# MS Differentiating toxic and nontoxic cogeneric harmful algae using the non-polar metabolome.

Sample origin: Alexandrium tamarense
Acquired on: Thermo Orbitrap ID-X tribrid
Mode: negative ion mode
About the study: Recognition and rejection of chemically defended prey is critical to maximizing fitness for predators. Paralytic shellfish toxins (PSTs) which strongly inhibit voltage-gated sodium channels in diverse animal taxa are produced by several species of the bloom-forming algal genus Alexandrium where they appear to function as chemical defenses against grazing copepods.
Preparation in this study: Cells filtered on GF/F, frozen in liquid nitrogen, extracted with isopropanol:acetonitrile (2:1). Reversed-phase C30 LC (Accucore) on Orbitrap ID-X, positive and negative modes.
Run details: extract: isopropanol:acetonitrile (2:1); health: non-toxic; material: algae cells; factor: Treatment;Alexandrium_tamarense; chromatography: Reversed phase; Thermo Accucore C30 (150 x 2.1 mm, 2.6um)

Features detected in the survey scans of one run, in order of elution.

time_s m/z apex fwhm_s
149 419.032 7.9e4 9
150 842.422 4.5e5 3
150 683.416 4.0e5 7
150 841.580 3.9e5 4
150 930.574 2.3e5 4
150 485.349 1.3e5 4
150 323.013 1.3e5 24
150 405.017 1.2e5 24
150 1135.571 1.1e5 3
150 358.994 1.0e5 14
150 1265.983 1.0e5 20
150 899.517 8.1e4 4
150 657.375 3.1e5 4
150 595.421 3.0e5 4
150 742.444 2.6e5 3
150 897.570 2.3e5 7
150 929.542 1.7e5 6
150 548.361 1.5e5 4
150 1665.958 1.4e5 28
150 1299.638 1.4e5 5
150 969.574 1.1e5 8
150 856.562 9.0e4 4
150 856.438 8.8e4 3
150 847.478 8.7e4 5
150 305.023 8.3e4 10
151 744.454 2.8e5 4
151 913.601 2.2e5 4
151 830.543 2.1e5 4
151 659.391 2.1e5 6
151 423.007 1.3e5 11
151 631.396 1.3e5 3
151 276.992 1.2e5 10
151 313.275 1.2e5 5
151 192.989 1.1e5 13
151 872.574 1.1e5 6
151 898.606 3.5e5 3
151 781.420 2.4e5 4
151 1019.590 1.3e5 6
151 311.259 1.3e5 6
151 912.560 1.2e5 10
151 796.501 1.2e5 3
151 833.423 1.2e5 3
151 653.381 1.1e5 3
151 513.381 1.1e5 4
151 716.422 1.0e5 2
151 481.427 1.0e5 8
151 186.999 9.3e4 7
151 505.011 9.2e4 9
151 806.543 8.4e4 2
151 680.393 8.0e4 3
152 962.637 3.7e5 3
152 327.290 3.6e5 3
152 876.585 3.3e5 8
152 772.454 3.3e5 4
152 641.315 3.1e5 3
152 667.421 2.3e5 8
152 713.402 2.0e5 4
152 555.329 1.8e5 3
152 815.508 1.7e5 4
152 341.004 1.4e5 11
152 819.490 1.3e5 6
152 665.381 1.3e5 6
152 581.329 1.1e5 3
152 273.017 1.1e5 11
152 805.490 1.1e5 15
152 995.192 1.0e5 3
152 519.027 9.5e4 7
152 353.004 9.2e4 8
152 1109.170 8.9e4 3
152 465.018 8.9e4 23
152 300.992 7.9e4 11
152 351.008 7.9e4 6
152 772.501 4.5e5 3
152 299.099 2.6e5 12
152 488.266 1.8e5 3
152 433.012 7.8e4 12
153 917.542 4.1e5 3
153 1137.586 4.0e5 4
153 1075.559 4.0e5 4
153 951.553 3.1e5 3
153 508.365 2.8e5 8
153 1029.569 2.7e5 3
153 874.569 1.6e5 3
153 345.104 1.5e5 7
153 1020.593 1.3e5 6
153 259.002 1.3e5 10
153 961.582 1.2e5 4
153 803.495 1.1e5 6
153 641.107 9.3e4 2
153 671.391 9.0e4 12
153 961.518 3.9e5 3
153 499.365 3.2e5 3
153 655.396 2.8e5 6
153 655.442 2.7e5 3
153 869.575 2.0e5 4
153 880.595 1.6e5 2
153 669.376 1.2e5 5
153 821.485 9.8e4 13
153 763.392 9.7e4 3
153 728.421 8.6e4 6
153 699.386 8.4e4 6
153 435.007 8.2e4 12
153 1566.966 8.0e4 12
154 685.432 3.3e5 4
154 903.657 1.3e5 4
154 737.464 1.3e5 5
154 727.418 1.1e5 7
154 231.932 1.0e5 13
154 801.501 1.0e5 4
154 761.500 8.4e4 4
154 806.493 8.2e4 10
155 684.451 2.8e5 4
155 1623.923 1.9e5 2
155 875.520 1.7e5 4
155 613.385 1.6e5 3
155 669.437 1.3e5 4
155 705.458 1.3e5 5
155 1712.959 1.2e5 3
155 639.448 9.7e4 4
155 1103.475 9.6e4 3
155 1107.575 8.6e4 3
155 1856.032 3.2e5 3
155 1685.942 2.5e5 3
155 641.380 2.4e5 3
155 709.432 2.3e5 4
155 911.585 2.1e5 7
155 990.507 1.9e5 3
155 999.513 1.2e5 3
155 681.412 1.1e5 3
155 765.495 8.3e4 4
155 629.380 8.0e4 2
156 927.512 3.7e5 4
156 977.600 3.4e5 3
156 655.421 2.8e5 2
156 882.559 1.8e5 4
156 681.458 1.2e5 7
156 986.514 1.0e5 2
156 810.516 2.4e5 4
156 831.491 2.0e5 2
156 423.384 2.0e5 3
156 767.511 1.5e5 3
156 693.437 8.9e4 4
156 479.091 8.8e4 10
157 767.450 4.6e5 4
157 475.328 3.1e5 4
157 1162.919 2.6e5 8
157 573.355 2.5e5 3
157 1858.039 2.2e5 4
157 477.344 1.5e5 4
157 896.538 1.4e5 2
157 896.555 1.2e5 4
157 896.590 1.1e5 3
157 768.482 9.5e4 3
157 938.511 9.2e4 3
157 773.442 9.1e4 9
157 350.988 9.0e4 3
157 619.345 2.7e5 3
157 375.315 2.6e5 3
157 159.975 2.6e5 3
157 853.580 2.2e5 4
157 499.322 1.7e5 2
157 859.489 1.1e5 4
157 543.316 9.9e4 2
157 723.484 9.8e4 3
157 683.428 9.2e4 3
157 886.554 8.4e4 3
157 1082.678 7.8e4 2
158 1905.050 4.5e5 5
158 729.178 3.3e5 3
158 984.499 2.3e5 2
158 750.409 1.4e5 3
158 1009.208 1.2e5 2
158 899.583 1.0e5 4
158 761.488 9.0e4 3
158 1802.059 8.9e4 3
158 1212.917 8.7e4 4
158 930.529 4.0e5 3
158 664.479 3.5e5 3
158 895.554 1.6e5 4
158 773.448 1.6e5 3
158 927.581 1.3e5 7
158 912.589 1.1e5 7
158 812.468 9.5e4 4
159 968.506 4.8e5 6
159 992.522 3.9e5 5
159 255.233 1.9e5 7
159 899.586 1.8e5 3
159 994.528 1.1e5 4
160 984.261 2.4e5 4
160 966.917 2.2e5 4
160 1185.768 2.0e5 4
160 755.474 1.9e5 5
160 985.278 1.4e5 4
160 967.907 1.4e5 3
160 959.007 1.1e5 4
160 244.011 1.1e5 3
160 721.420 3.2e5 5
160 992.488 1.1e5 3
160 1898.045 8.9e4 4
161 993.525 2.4e5 6
